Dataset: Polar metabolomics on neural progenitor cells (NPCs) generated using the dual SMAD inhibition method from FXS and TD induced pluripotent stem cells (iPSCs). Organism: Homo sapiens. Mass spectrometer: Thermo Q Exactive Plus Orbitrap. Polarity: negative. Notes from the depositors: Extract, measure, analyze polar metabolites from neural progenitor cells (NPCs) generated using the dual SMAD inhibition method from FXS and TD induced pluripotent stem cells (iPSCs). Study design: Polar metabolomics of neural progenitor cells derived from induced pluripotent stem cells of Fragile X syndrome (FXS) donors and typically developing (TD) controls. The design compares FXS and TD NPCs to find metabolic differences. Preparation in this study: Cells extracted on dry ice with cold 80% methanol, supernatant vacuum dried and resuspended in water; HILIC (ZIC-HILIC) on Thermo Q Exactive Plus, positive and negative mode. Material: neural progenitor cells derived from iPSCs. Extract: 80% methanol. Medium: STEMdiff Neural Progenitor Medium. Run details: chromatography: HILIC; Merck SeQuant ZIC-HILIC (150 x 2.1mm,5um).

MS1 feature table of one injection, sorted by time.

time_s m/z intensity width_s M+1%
163 74.989 1.3e5 10 -
164 117.019 5.5e5 11 -
164 163.025 1.4e5 14 -
164 170.071 1.4e5 11 -
164 181.072 1.4e5 11 -
164 175.025 1.3e5 29 -
164 129.045 1.2e5 20 -
166 190.081 1.3e5 19 -
169 455.321 3.5e5 24 17
170 115.039 5.4e5 26 -
170 132.029 1.8e5 19 -
172 209.045 2.0e5 30 -
173 170.071 1.3e5 6 -
173 143.070 1.2e5 37 -
174 117.019 7.0e5 9 -
174 226.073 4.0e5 9 -
174 201.089 3.4e5 23 -
174 118.003 3.1e5 13 -
174 174.041 2.4e5 37 -
174 178.072 2.4e5 34 -
174 85.003 2.3e5 16 -
174 139.014 2.1e5 24 -
174 214.109 2.0e5 23 -
174 215.068 2.0e5 23 -
174 175.025 1.9e5 37 -
174 216.052 1.8e5 66 -
174 110.071 1.7e5 14 -
174 192.041 1.7e5 34 -
174 204.052 1.7e5 21 -
174 72.008 1.6e5 76 -
174 209.067 1.6e5 9 -
174 181.051 1.6e5 10 -
174 215.057 1.6e5 46 -
174 101.982 1.6e5 9 -
174 108.027 1.5e5 20 -
174 129.029 1.5e5 11 -
174 186.066 1.5e5 21 -
174 207.052 1.4e5 11 -
174 219.052 1.4e5 31 -
174 134.058 1.3e5 10 -
